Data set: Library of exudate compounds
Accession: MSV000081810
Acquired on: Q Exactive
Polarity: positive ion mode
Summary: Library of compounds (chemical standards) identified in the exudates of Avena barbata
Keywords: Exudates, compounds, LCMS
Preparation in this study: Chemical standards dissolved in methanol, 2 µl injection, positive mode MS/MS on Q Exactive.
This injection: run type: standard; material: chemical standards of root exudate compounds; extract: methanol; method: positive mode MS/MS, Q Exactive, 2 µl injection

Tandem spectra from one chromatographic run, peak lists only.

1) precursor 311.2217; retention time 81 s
57.071 13
59.050 14
81.034 9
95.087 14
99.045 10
101.061 13
109.102 6
121.102 10
159.117 11
167.107 15
173.133 9
183.102 15
205.123 11
209.118 11
219.138 10
223.133 33
237.149 38
247.206 28
275.202 31
293.212 100
294.216 10
311.222 31

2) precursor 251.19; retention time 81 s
59.050 37
98.985 3
117.092 13
223.977 48
241.988 100

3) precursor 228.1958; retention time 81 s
55.055 11
67.055 15
69.071 16
71.050 10
81.071 27
83.086 56
93.071 11
95.086 76
97.066 11
97.102 29
109.102 55
111.081 13
119.086 14
129.055 13
133.102 21
147.117 15
151.148 18
153.055 15
175.149 100
193.159 62
211.170 28
228.198 35

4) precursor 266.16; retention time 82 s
59.050 16
89.061 3
99.045 100
115.112 4
173.154 4
223.977 20
241.988 52
242.991 3
249.132 12
249.207 4
256.004 15

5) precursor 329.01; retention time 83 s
98.985 100
174.993 33
176.990 16
251.001 5
252.998 14
329.007 3

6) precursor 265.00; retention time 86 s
223.978 43
241.988 100
256.004 32

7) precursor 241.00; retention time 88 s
209.060 6
213.993 100
223.977 49
232.004 64

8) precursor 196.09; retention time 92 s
138.067 43
139.070 6
196.092 100

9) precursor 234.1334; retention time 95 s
54.035 6
73.029 7
77.061 3
84.045 100
85.049 3
86.061 3
87.045 12
89.061 28
99.045 3
100.076 7
112.077 3
128.071 38
133.087 10
148.097 7
163.097 5
173.082 4
188.129 5
216.124 10
217.108 10
217.132 47
218.135 3
234.134 85

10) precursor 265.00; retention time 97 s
223.978 44
241.988 100
256.004 32

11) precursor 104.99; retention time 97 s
58.066 100
59.029 31
60.082 77

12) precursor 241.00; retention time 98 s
89.061 21
90.064 9
133.087 5
134.090 4
195.124 9
209.061 5
213.993 100
223.978 52
232.004 74

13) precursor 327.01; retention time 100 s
98.985 100
174.993 56
251.001 22
327.009 3

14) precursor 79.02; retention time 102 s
61.012 19
62.020 5
62.991 3
63.999 59
79.022 100

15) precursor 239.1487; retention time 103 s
89.061 100
133.086 57
151.097 4
163.076 4
177.113 8
195.123 8
239.150 18

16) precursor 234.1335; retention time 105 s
54.035 6
73.029 6
84.045 100
86.061 4
87.045 14
89.061 27
99.045 5
100.076 8
128.071 35
133.087 9
144.994 7
148.097 7
163.097 6
173.081 6
188.129 5
206.139 6
216.124 10
217.108 32
217.131 48
234.134 93

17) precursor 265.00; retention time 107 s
223.978 45
241.988 100
256.004 34

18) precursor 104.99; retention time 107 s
58.066 100
60.082 50
62.061 28

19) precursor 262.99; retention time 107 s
78.904 7
104.993 29
116.053 15
220.155 60
262.986 100

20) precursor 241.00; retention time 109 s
89.061 9
195.124 9
209.061 5
213.993 100
223.978 47
232.004 64

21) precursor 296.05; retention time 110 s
59.050 5
88.077 17
99.096 4
110.901 4
130.862 3
134.997 3
184.020 100
240.083 54
250.989 25
269.036 14
290.864 4

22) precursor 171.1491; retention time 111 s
72.045 20
83.087 4
89.072 43
171.150 100

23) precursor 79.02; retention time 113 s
61.012 19
62.020 5
62.991 3
63.999 66
79.022 100

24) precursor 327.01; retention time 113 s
98.985 100
174.993 56
251.001 23

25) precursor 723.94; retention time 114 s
446.947 4
464.960 53
465.953 3
473.960 100
687.927 4
696.929 23

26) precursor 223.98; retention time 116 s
72.045 7
89.061 9
149.024 100
150.027 10
177.056 48
223.979 8

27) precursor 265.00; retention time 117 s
223.978 63
241.988 100
256.004 35

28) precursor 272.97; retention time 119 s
141.066 2
254.212 13
255.215 2
272.970 100

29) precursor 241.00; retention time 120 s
196.967 4
209.060 4
213.993 100
223.978 51
232.004 63

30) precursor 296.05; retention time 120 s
59.050 21
88.077 12
164.070 7
184.020 100
240.082 75
250.989 41
260.157 7
269.036 13
278.180 7
290.241 5
